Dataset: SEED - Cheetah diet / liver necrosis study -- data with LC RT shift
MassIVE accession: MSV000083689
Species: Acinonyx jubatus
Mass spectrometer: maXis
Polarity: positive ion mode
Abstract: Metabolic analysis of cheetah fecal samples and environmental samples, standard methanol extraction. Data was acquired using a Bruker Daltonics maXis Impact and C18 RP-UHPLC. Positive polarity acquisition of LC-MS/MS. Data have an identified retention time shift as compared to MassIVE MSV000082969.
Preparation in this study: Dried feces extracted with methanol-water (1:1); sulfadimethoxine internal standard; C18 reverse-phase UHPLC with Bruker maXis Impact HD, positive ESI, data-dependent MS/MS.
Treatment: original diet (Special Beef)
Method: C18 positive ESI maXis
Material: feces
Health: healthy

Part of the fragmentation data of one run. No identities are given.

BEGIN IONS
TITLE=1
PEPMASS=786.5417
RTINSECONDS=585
786.540 999
285.821 41
284.819 66
190.904 45
END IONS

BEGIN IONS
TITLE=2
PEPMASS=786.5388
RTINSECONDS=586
786.541 999
679.445 23
389.248 25
284.816 93
190.903 41
184.073 67
END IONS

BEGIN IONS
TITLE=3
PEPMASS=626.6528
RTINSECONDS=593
625.039 58
624.033 702
623.032 999
622.031 45
559.025 48
542.008 73
541.012 184
478.992 61
394.971 49
331.958 52
311.945 55
END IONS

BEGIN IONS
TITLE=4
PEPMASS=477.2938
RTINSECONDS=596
461.254 71
366.170 83
365.168 360
363.169 47
310.108 148
309.106 687
307.110 89
271.053 65
254.046 156
253.043 999
251.047 41
147.116 146
END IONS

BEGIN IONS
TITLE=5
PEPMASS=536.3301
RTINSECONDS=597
500.275 45
499.273 314
421.232 250
408.796 56
383.180 85
366.173 227
365.169 999
363.791 60
318.796 51
310.111 87
309.106 694
299.306 176
283.284 117
282.280 872
281.294 190
254.045 83
253.043 609
91.053 44
END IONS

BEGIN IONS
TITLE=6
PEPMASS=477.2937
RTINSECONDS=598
461.265 56
366.169 45
365.167 254
327.121 42
310.104 73
309.106 386
272.054 52
271.053 72
254.046 118
253.043 999
171.016 65
147.116 73
137.007 54
121.014 51
91.054 69
80.950 49
END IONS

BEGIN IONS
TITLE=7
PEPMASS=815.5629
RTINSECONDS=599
815.962 43
815.559 999
815.077 32
814.572 29
END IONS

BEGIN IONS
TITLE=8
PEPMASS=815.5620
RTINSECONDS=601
815.565 999
175.131 39
END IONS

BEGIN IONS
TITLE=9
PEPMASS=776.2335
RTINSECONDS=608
445.121 82
431.085 79
429.088 234
373.095 93
372.100 130
371.102 293
360.033 103
359.028 380
357.069 165
356.072 354
355.070 999
341.018 150
299.062 371
297.083 81
285.010 202
281.052 122
266.999 99
223.065 188
END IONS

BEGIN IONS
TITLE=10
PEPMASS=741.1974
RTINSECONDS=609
416.033 135
415.038 350
360.028 177
359.028 479
355.071 234
344.977 133
341.017 295
301.060 167
300.061 284
299.060 999
285.011 137
281.051 644
239.093 235
225.043 255
221.084 281
167.056 223
149.045 350
147.066 196
END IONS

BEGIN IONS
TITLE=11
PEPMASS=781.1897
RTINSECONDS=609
781.188 999
429.088 57
373.100 64
371.104 50
361.028 69
360.030 45
359.029 57
357.068 193
356.073 166
355.070 172
342.014 48
341.019 49
301.060 59
300.065 67
299.064 103
285.010 61
283.049 43
223.064 60
END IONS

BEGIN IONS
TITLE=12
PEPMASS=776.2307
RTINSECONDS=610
430.087 121
429.089 244
372.103 110
371.101 302
360.032 147
359.029 390
357.068 214
356.072 383
355.071 999
341.019 240
300.062 92
299.062 434
297.083 98
285.010 168
281.053 244
266.998 100
225.044 120
223.065 342
END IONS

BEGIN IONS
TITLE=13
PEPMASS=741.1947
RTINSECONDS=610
429.089 212
417.035 146
416.037 187
415.035 321
360.027 177
359.030 744
355.071 267
344.975 198
341.019 328
300.063 223
299.063 999
281.051 703
239.095 419
225.043 363
221.084 304
167.056 387
149.045 502
147.066 264
END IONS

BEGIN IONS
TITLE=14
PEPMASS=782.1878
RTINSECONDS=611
782.187 999
447.134 67
373.104 114
361.027 103
359.037 65
358.068 85
357.066 249
356.071 76
355.069 262
343.015 90
301.063 138
300.066 137
299.071 105
285.014 148
225.046 79
END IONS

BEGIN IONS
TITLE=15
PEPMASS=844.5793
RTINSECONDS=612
844.581 999
737.498 55
621.417 51
190.898 61
175.135 68
END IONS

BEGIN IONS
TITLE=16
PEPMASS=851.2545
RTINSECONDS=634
430.088 97
429.087 272
373.094 116
372.104 110
371.101 395
361.030 93
359.030 235
357.069 237
356.070 313
355.069 999
341.018 118
300.063 107
299.061 232
297.082 90
285.010 242
281.052 149
225.043 105
223.065 247
END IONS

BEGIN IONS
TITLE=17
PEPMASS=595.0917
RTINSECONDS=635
447.295 63
433.298 207
327.337 155
311.316 279
310.311 999
309.330 305
179.004 55
175.130 53
157.119 57
117.091 90
108.086 56
END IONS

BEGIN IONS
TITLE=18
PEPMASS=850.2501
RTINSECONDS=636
445.118 85
430.088 90
429.087 205
373.097 68
372.103 138
371.103 284
360.030 83
359.030 245
357.068 174
356.071 323
355.071 999
341.017 129
299.061 253
285.009 154
281.050 151
225.044 87
223.065 235
149.045 69
END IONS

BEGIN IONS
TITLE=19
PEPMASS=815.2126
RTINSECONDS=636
415.038 178
360.030 158
359.028 230
357.069 140
356.069 320
355.070 999
341.016 138
301.059 100
300.061 180
299.065 593
285.011 204
281.051 286
267.003 169
239.096 320
225.042 173
221.084 307
167.053 99
147.066 166
END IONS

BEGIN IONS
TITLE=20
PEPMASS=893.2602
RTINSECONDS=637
504.116 97
430.089 146
429.089 190
415.041 100
389.249 88
372.109 104
371.101 182
359.025 340
357.068 156
356.069 384
355.070 999
299.061 188
285.009 116
281.049 107
267.003 110
225.042 85
223.065 248
221.084 172
END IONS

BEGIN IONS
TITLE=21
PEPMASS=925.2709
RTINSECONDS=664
922.010 343
446.123 84
445.120 143
430.090 115
429.088 370
373.097 111
372.103 154
371.102 389
360.030 99
359.030 258
357.068 217
356.070 272
355.070 999
341.021 108
299.062 274
285.010 125
281.053 122
223.064 140
END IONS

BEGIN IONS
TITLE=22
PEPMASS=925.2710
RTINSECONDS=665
923.008 92
922.009 540
445.120 140
430.089 146
429.089 350
373.096 110
372.102 159
371.100 366
360.030 124
359.031 414
357.069 225
356.069 317
355.069 999
341.019 136
299.062 209
285.011 120
281.051 152
223.064 242
END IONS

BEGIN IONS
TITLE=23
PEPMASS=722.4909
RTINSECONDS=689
686.439 272
685.434 999
665.456 50
664.455 151
663.450 324
609.404 42
608.395 181
607.391 513
553.339 69
552.329 248
551.330 626
496.271 182
495.265 602
439.206 67
END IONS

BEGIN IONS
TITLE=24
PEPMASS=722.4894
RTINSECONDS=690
686.440 301
685.437 999
664.454 146
663.453 285
609.400 52
608.393 111
607.389 373
553.337 51
552.330 213
551.329 517
496.265 156
495.266 514
439.204 134
END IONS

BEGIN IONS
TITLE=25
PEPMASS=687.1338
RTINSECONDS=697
687.136 999
685.438 476
679.458 26
621.435 24
563.382 23
438.781 27
115.963 37
END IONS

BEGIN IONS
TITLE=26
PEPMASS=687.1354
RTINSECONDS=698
687.136 999
685.434 293
525.356 37
467.817 19
447.294 26
END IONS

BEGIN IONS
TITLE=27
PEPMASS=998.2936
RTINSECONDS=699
446.121 78
445.126 146
431.093 173
430.091 180
429.091 275
373.096 142
372.104 192
371.101 386
360.029 98
359.029 318
357.066 109
356.071 270
355.069 999
341.018 154
299.061 290
285.009 157
281.051 122
223.060 94
END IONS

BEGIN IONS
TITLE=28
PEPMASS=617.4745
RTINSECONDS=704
615.585 231
561.519 116
560.520 387
559.519 999
558.013 465
540.005 937
477.987 520
475.993 392
455.989 240
415.974 122
413.979 189
393.972 237
373.963 77
351.960 112
291.940 83
289.948 69
274.929 121
269.936 100
END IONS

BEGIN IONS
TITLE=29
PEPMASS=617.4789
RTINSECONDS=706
615.579 236
560.524 304
559.517 794
558.018 339
540.005 999
477.990 355
475.993 243
457.982 65
455.989 141
415.980 90
413.977 124
393.970 249
373.960 95
351.956 184
331.951 139
309.955 70
247.938 87
115.963 96
END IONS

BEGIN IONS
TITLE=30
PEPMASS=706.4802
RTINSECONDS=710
706.487 999
115.964 52
END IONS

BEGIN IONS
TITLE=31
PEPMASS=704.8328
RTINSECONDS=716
355.072 966
285.026 999
END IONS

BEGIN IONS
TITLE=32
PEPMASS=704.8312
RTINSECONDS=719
679.482 999
613.574 876
379.235 909
END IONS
